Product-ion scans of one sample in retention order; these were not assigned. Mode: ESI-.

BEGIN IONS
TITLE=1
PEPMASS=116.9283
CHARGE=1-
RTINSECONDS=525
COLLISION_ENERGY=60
116.9286 100
100.9260 1
99.9259 90
END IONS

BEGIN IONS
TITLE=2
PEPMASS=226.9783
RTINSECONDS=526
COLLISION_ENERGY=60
180.9216 10
164.9270 11
158.9789 7
136.9322 20
130.9837 19
112.9857 33
102.9887 16
86.9938 6
78.9591 54
68.9958 100
END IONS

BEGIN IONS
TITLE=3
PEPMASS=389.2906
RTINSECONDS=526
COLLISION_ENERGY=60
233.8414 69
217.7786 55
187.9151 63
186.2156 65
116.9287 100
END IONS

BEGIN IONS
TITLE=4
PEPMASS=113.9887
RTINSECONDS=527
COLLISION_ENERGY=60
113.9890 5
97.9312 2
69.9991 95
68.9958 100
END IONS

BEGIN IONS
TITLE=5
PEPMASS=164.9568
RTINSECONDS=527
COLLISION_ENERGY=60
136.9325 1
96.9697 50
78.9591 100
END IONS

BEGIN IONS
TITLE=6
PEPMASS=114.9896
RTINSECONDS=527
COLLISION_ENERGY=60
114.9899 3
99.9259 4
97.9314 28
69.9992 3
68.9958 100
END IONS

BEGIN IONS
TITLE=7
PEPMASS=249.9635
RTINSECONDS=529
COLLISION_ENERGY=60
155.9771 20
154.9740 24
113.9890 46
112.9857 37
78.9591 3
69.9991 33
68.9958 100
61.9883 3
60.9872 28
58.9914 6
END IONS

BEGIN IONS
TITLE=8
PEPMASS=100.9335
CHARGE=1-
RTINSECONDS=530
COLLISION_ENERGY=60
100.9337 100
83.9309 18
END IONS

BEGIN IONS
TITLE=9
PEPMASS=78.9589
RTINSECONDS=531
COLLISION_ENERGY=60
78.9591 100
62.9642 1
END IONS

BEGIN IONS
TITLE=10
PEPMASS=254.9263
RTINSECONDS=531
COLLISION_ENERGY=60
197.0284 3
186.9391 27
184.0018 4
129.1554 1
112.9856 2
79.9574 3
78.9591 100
END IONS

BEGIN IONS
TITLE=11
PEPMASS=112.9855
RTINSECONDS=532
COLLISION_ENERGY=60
112.9857 2
68.9958 100
END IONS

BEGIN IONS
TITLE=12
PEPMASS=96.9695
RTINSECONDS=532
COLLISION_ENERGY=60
96.9696 9
78.9591 100
END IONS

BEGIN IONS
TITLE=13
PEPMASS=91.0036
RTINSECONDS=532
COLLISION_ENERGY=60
84.1239 84
74.9067 88
67.6729 100
57.1866 78
56.1285 77
50.8828 80
50.4943 80
END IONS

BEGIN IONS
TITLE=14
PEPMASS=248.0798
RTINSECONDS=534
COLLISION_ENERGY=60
248.0802 39
184.0018 69
176.9940 7
171.9839 5
154.9741 40
112.9857 56
79.9575 51
78.9590 9
68.9958 100
60.9872 23
END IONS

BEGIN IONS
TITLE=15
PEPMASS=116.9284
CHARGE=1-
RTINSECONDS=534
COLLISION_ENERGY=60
116.9286 100
100.9259 2
99.9259 96
END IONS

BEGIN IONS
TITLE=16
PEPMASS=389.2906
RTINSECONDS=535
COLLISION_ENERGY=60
233.6543 52
116.9286 100
113.1446 41
91.4645 50
91.4597 65
71.5895 39
50.5603 33
END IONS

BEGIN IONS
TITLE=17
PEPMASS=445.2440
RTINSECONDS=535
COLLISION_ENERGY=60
287.7489 68
210.5184 64
168.2668 67
123.0990 63
110.4492 56
107.6876 56
91.4629 100
91.4578 92
78.3583 55
71.0140 57
END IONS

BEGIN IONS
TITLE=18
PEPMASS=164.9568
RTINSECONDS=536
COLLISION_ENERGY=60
136.9324 1
96.9697 52
78.9591 100
END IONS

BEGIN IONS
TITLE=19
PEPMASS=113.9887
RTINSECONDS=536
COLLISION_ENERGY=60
113.9890 5
97.9312 1
69.9991 94
68.9958 100
END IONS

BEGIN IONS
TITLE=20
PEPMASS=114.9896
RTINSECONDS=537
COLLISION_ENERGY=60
114.9899 2
99.9259 5
97.9314 29
69.9993 3
68.9958 100
END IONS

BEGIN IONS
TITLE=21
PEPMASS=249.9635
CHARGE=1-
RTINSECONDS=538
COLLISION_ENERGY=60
155.9771 22
154.9740 20
113.9890 46
112.9857 44
78.9591 2
69.9992 31
68.9958 100
61.9884 2
60.9872 25
58.9915 8
END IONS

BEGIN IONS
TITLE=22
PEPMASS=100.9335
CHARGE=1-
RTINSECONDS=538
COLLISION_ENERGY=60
100.9337 100
83.9309 18
END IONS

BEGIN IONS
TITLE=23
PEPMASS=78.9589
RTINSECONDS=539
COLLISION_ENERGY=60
78.9591 100
62.9641 1
END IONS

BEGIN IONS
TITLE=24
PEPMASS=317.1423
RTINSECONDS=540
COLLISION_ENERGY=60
317.1431 25
180.9223 10
154.9738 5
136.9321 8
112.9857 76
96.9601 100
79.9574 6
78.9591 17
68.9958 18
60.9872 4
END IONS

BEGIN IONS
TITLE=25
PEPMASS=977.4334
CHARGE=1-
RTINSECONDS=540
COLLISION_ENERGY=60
784.5685 2
684.4703 2
645.9568 2
487.3426 6
195.1861 2
180.9735 5
112.9857 100
86.9866 2
84.9907 2
68.9957 8
END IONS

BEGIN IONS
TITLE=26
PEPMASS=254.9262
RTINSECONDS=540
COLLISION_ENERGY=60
197.0276 2
193.1562 1
186.9393 32
184.0023 5
159.2084 1
112.9856 3
79.9574 4
78.9591 100
END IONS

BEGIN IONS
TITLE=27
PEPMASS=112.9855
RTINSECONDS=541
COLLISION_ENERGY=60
112.9857 2
68.9958 100
END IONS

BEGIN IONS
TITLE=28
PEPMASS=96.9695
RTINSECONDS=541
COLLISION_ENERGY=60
96.9696 9
78.9591 100
END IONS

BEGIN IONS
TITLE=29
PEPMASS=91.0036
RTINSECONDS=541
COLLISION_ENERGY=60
61.3538 91
55.3508 100
52.2564 84
END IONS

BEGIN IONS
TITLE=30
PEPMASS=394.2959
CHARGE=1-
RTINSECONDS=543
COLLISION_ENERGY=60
374.9067 94
274.9681 90
264.7805 100
116.9284 89
98.8997 87
END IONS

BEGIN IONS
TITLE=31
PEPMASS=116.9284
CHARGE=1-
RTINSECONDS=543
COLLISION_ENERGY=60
116.9286 100
100.9259 2
99.9259 94
END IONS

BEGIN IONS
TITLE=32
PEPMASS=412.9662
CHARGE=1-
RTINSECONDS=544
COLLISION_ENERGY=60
218.9863 53
191.1774 38
168.9899 100
81.0464 35
79.9966 29
62.9222 29
54.9799 27
END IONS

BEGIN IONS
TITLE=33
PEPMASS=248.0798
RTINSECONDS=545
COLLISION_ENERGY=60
248.0802 28
184.0018 35
154.9739 29
112.9857 63
108.0218 3
79.9574 39
78.9590 3
68.9958 100
60.9872 20
58.9913 7
END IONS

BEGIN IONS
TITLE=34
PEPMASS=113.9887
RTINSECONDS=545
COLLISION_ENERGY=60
113.9890 5
97.9316 1
69.9992 95
68.9958 100
END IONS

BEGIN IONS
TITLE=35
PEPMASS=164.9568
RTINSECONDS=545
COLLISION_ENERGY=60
136.9324 1
96.9697 50
78.9591 100
END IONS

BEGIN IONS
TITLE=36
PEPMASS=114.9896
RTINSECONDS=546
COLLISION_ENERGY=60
114.9900 3
99.9258 4
97.9314 26
69.9991 3
68.9958 100
END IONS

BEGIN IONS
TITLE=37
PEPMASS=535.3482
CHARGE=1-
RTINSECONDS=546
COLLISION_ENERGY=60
513.0414 71
343.9567 64
167.2030 48
112.1129 43
97.1291 43
68.9959 50
59.0138 100
END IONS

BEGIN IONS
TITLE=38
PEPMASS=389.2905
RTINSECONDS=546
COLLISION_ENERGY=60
380.7341 50
342.7837 47
302.9369 43
283.1287 44
205.2595 47
156.9086 44
116.9289 100
68.8966 35
61.9308 39
END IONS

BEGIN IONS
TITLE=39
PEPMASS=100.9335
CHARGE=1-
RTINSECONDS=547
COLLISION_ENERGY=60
100.9337 100
83.9309 17
END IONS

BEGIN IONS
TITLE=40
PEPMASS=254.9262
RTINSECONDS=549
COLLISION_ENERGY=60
186.9393 34
184.0026 6
112.9860 3
79.9574 4
78.9591 100
END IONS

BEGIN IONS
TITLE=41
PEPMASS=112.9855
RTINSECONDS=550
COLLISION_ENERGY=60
112.9857 3
68.9958 100
END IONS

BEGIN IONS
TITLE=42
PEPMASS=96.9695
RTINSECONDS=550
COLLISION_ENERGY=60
96.9697 9
78.9591 100
END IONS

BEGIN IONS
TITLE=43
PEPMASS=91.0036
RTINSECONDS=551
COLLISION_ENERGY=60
88.9598 100
74.7894 95
65.6294 98
62.2851 90
END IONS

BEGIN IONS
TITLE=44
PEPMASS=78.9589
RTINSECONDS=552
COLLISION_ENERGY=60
78.9591 100
62.9641 1
END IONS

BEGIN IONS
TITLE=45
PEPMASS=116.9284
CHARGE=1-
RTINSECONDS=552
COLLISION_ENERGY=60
116.9286 100
100.9261 2
99.9259 95
END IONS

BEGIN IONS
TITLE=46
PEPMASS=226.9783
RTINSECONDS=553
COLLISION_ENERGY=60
180.9223 9
164.9272 14
158.9790 10
136.9323 24
130.9837 27
112.9857 33
102.9888 22
86.9941 7
78.9591 64
68.9958 100
END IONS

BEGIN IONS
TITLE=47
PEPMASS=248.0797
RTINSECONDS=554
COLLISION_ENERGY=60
248.0803 57
184.0017 85
176.9940 12
171.9834 8
155.9892 9
154.9738 37
112.9857 75
79.9574 89
68.9958 100
60.9871 17
END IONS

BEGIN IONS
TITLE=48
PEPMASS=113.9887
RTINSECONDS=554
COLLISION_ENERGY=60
113.9891 5
97.9312 2
69.9991 93
68.9958 100
END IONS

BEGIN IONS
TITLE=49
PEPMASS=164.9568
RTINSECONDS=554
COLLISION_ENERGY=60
136.9322 1
96.9697 50
78.9591 100
END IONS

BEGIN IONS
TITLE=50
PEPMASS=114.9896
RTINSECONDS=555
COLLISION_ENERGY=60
114.9899 3
99.9258 5
97.9314 25
69.9992 3
68.9958 100
END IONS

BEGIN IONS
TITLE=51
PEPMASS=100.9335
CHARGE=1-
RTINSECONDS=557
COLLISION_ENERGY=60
100.9337 100
83.9309 19
END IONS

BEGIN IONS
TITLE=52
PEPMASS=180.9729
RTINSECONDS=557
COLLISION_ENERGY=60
112.9857 44
86.9864 22
84.9908 2
78.9592 2
71.0139 1
68.9958 100
END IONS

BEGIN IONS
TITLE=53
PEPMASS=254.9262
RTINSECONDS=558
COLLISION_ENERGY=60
220.7669 1
197.0284 2
186.9392 34
184.0023 4
160.9182 1
112.9858 2
79.9575 5
78.9591 100
END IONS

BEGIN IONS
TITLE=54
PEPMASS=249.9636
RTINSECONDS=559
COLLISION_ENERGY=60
155.9774 23
154.9739 19
113.9890 41
112.9857 47
78.9591 4
69.9991 32
68.9958 100
61.9882 3
60.9872 32
58.9914 7
END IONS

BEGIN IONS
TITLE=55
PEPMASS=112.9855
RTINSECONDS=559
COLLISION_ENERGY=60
112.9856 3
68.9958 100
END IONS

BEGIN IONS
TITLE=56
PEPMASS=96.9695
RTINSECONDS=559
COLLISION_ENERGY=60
96.9697 9
78.9591 100
END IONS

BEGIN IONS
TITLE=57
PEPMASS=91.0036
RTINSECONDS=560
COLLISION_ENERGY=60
88.2150 91
80.5508 100
72.1650 71
70.3356 63
69.5139 68
68.1810 72
61.0642 63
53.6794 65
52.7742 68
END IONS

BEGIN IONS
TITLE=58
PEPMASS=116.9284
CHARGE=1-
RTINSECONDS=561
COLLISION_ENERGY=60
116.9286 100
100.9261 2
99.9259 93
END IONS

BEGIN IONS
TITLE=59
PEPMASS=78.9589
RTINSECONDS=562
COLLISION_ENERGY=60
78.9591 100
62.9641 1
END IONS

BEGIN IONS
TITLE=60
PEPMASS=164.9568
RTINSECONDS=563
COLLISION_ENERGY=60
136.9320 1
96.9697 54
78.9591 100
END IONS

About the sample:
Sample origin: Quercus ilex
Mass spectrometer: Thermo Q Exactive Orbitrap
Preparation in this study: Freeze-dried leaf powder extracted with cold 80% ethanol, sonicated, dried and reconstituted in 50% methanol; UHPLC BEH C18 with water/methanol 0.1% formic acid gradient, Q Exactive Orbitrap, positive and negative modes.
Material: leaf
Treatment: control (watered, not inoculated)
Method: negative mode
Time: day 12
Sample: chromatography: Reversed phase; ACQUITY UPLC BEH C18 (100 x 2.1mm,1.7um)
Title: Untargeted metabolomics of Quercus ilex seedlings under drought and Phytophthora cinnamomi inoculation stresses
